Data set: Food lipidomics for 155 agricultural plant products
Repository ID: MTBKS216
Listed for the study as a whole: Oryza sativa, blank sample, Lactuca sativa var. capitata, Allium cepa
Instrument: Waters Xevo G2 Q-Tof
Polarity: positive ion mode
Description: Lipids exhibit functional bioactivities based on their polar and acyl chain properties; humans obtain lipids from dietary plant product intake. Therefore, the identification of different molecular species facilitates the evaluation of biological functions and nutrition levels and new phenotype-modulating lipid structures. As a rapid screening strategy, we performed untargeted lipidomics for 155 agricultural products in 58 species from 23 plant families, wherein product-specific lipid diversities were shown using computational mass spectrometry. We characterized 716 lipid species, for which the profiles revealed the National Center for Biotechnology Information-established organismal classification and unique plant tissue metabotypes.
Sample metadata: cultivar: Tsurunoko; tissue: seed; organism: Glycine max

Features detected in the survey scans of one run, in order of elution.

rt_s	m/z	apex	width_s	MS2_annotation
553	876.7966	3.0e6	10	TG 52:2, C55H102O6 [M+NH4]+
553	917.8232	6.0e4	12	C57H109N2O6+
553	877.1231	1.4e4	8
553	992.8772	5.2e3	12
553	881.8033	4.9e3	10
553	876.4882	4.2e3	10
553	1006.8932	4.0e3	13
553	603.5375	2.9e3	13
553	878.4344	2.7e3	10
553	1000.8747	2.4e3	15
555	877.5706	3.2e3	15
557	902.6174	1.2e4	11
557	903.0582	5.5e3	13
557	902.5150	3.6e3	15
559	902.8129	3.8e6	11	TG 54:3, C57H104O6 [M+NH4]+
559	943.8394	7.2e4	13	C59H111N2O6+
559	904.1833	5.6e4	11
559	952.8273	3.6e4	9
559	904.7033	3.0e4	9
559	903.9142	2.3e4	15
559	903.1432	1.8e4	9
559	902.5701	1.2e4	9
559	902.4727	5.0e3	11
559	991.6737	4.9e3	11
559	692.6309	4.5e3	9
559	903.4023	3.8e3	11
559	1032.9133	3.0e3	13
562	972.8590	4.7e3	15
562	903.4538	4.5e3	15
562	993.7020	2.6e3	15
564	864.7989	2.8e4	9
564	941.8325	1.8e4	9
564	1018.9048	5.2e3	15
564	908.7773	3.6e3	15
564	923.7314	3.0e3	13
568	928.8287	7.9e5	10	TG 56:4, C59H106O6 [M+NH4]+
568	890.8134	7.6e4	10	TG 53:2, C56H104O6 [M+NH4]+
568	998.8703	2.8e3	10
570	969.8550	2.5e4	10
570	928.6854	5.8e3	10
570	949.7631	3.5e3	10
570	1044.9009	2.9e3	10
572	916.8286	3.5e4	12	TG 55:3, C58H106O6 [M+NH4]+
572	918.8366	8.1e3	22
572	680.6324	3.8e3	8
572	896.7684	3.6e3	33
572	419.3125	2.6e3	20
574	852.8001	9.3e3	10
574	900.7794	3.9e3	19
574	901.7972	2.4e3	35
576	884.7687	4.2e3	6
576	959.7962	3.2e3	8
578	878.8116	8.5e5	8	TG 52:1, C55H104O6 [M+NH4]+
578	954.8421	4.8e5	8	C61H112NO6+
578	919.8381	2.6e4	8
578	995.8717	1.4e4	8
582	905.1500	4.2e3	8
582	397.3813	2.9e3	11
582	897.7763	2.8e3	14
582	899.7902	2.6e3	12
584	904.8273	1.6e6	11	TG 54:2, C57H106O6 [M+NH4]+
584	942.8423	6.1e4	8	TG 57:4, C60H108O6 [M+NH4]+
584	945.8541	4.2e4	13	C59H113N2O6+
584	694.6441	1.6e4	13
584	1020.9065	4.4e3	11
586	909.7875	8.7e3	13
586	974.8750	3.5e3	17
586	925.7583	3.2e3	15
591	930.8442	5.2e5	8	C59H112NO6+
591	980.8589	1.9e4	10	C63H114NO6+
591	971.8697	1.8e4	12
591	982.8611	4.7e3	10
591	1046.9211	2.4e3	12
593	892.8283	1.4e4	14	TG 53:1, C56H106O6 [M+NH4]+
593	935.7985	9.7e3	15
595	968.8590	4.8e4	8	C62H114NO6+
595	1009.8876	2.5e3	12
599	956.8592	1.0e6	8	TG 58:4, C61H110O6 [M+NH4]+
599	997.8829	2.9e4	10	C63H117N2O6+
599	977.7859	4.3e3	10
599	1026.9132	2.9e3	14
601	961.8188	1.2e4	12
601	1026.8977	3.0e3	14
603	918.8425	3.7e4	10	C58H112NO6+
605	944.8595	4.0e4	9	TG 57:3, C60H110O6 [M+NH4]+
606	880.8292	6.6e3	8
608	906.8444	3.2e5	8	TG 54:1, C57H108O6 [M+NH4]+
608	947.8694	1.2e4	12	C59H115N2O6+
608	911.7979	7.5e3	8
608	927.7766	2.4e3	8
610	982.8752	1.3e5	10	C63H116NO6+
612	976.8820	2.3e3	18
615	970.8762	8.7e4	8	TG 59:4, C62H112O6 [M+NH4]+
615	953.7972	2.8e3	10
617	932.8601	5.7e5	8	TG 56:2, C59H110O6 [M+NH4]+
617	973.8867	2.2e4	10	C61H117N2O6+
617	937.8146	8.8e3	12
617	898.7790	8.6e3	10
617	896.7641	8.3e3	16
617	872.7679	4.6e3	12
617	894.7464	3.6e3	23
617	953.7771	3.2e3	10
621	958.8757	5.7e5	9	TG 58:3, C61H112O6 [M+NH4]+
621	999.9030	1.6e4	9	C63H119N2O6+
621	959.7769	8.8e3	9
621	1029.9262	2.5e3	9
622	963.8333	1.2e4	7
622	979.8074	4.1e3	7
622	1075.9646	2.3e3	9
622	1002.9329	2.3e3	15
624	920.8583	8.3e3	7
625	996.8902	9.7e3	7
628	118.0857	3.1e3	20
629	984.8929	2.6e5	8	TG 60:4, C63H114O6 [M+NH4]+
629	1025.9191	9.7e3	8
629	1005.8161	3.5e3	8
629	998.9050	2.9e3	18
629	1012.9233	2.4e3	10
630	989.8524	8.7e3	8
632	946.8770	5.1e4	9	TG 57:2, C60H112O6 [M+NH4]+
632	900.8005	2.6e3	11
634	951.8323	2.4e3	11
635	972.8928	4.7e4	8	TG 59:3, C62H114O6 [M+NH4]+
635	908.8601	3.0e3	8
635	1013.9215	2.8e3	15
638	955.8043	3.0e3	9
639	934.8776	1.7e5	6
639	975.9044	8.6e3	10
639	939.8333	7.8e3	8
640	1010.9079	1.1e4	6	C65H120NO6+
644	998.9081	1.6e4	7	TG 61:4, C64H116O6 [M+NH4]+
644	900.8008	2.6e3	13
646	960.8927	2.8e5	10	TG 58:2, C61H114O6 [M+NH4]+
646	1001.9191	1.3e4	12	C63H121N2O6+
646	965.8475	1.1e4	10
646	981.8205	3.6e3	10
646	1030.9397	2.4e3	13
651	986.9077	1.5e5	8	TG 60:3, C63H116O6 [M+NH4]+
651	1027.9316	6.9e3	12
651	992.8620	4.8e3	9
651	1007.8333	3.6e3	9
655	948.8932	1.3e4	8	TG 57:1, C60H114O6 [M+NH4]+
657	900.7903	2.8e3	5
661	1012.9247	1.5e4	8	TG 62:4, C65H118O6 [M+NH4]+
661	974.9085	2.0e4	11	TG 59:2, C62H116O6 [M+NH4]+
667	1000.9253	9.0e3	7
667	149.9315	2.5e3	57
669	898.7839	3.0e3	19
669	1003.9319	4.9e3	8
671	962.9066	6.7e4	7	TG 58:1, C61H116O6 [M+NH4]+
671	967.8624	4.4e3	10
677	993.8785	4.1e3	12
678	988.9222	5.8e4	11	TG 60:2, C63H118O6 [M+NH4]+
679	1029.9547	4.1e3	6
683	1016.9449	3.8e3	8
686	1014.9398	8.8e3	8
687	1015.9409	7.4e3	7
687	170.1293	2.7e3	121
687	392.2862	2.8e3	26
688	976.9250	5.5e3	7
690	900.7981	2.4e3	9
690	170.1289	3.4e3	86
692	1002.9359	2.9e3	2
692	898.7856	2.9e3	3
693	896.7662	2.7e3	6
693	1003.9474	2.4e3	4
695	1002.9410	4.6e3	10
702	896.7689	3.0e3	6
702	392.2870	3.1e3	23
705	392.2831	2.7e3	3
705	898.7859	2.7e3	3
708	991.9456	7.4e3	9
709	990.9409	1.1e4	9	C63H124NO6+
716	1016.9564	5.1e3	10
717	1017.9583	3.4e3	10
718	419.3140	4.6e3	135
718	1196.1302	3.4e3	4
719	228.1960	2.4e3	59
721	1195.1217	4.2e3	6
722	1196.1255	4.6e3	4
725	392.2866	2.6e3	10
733	392.2896	2.7e3	3
733	391.2830	1.0e4	146
738	147.9317	2.4e3	40
740	392.2866	3.1e3	18
747	228.1939	2.6e3	3
750	898.7757	2.6e3	4
750	896.7645	2.5e3	2
752	121.1233	3.3e3	15
785	227.1283	2.6e3	20
793	144.9831	1.1e4	41
795	146.9812	5.8e3	30
806	169.0865	2.7e3	84
834	227.1282	2.8e3	45
845	227.1287	2.9e3	16
867	227.1297	2.6e3	2
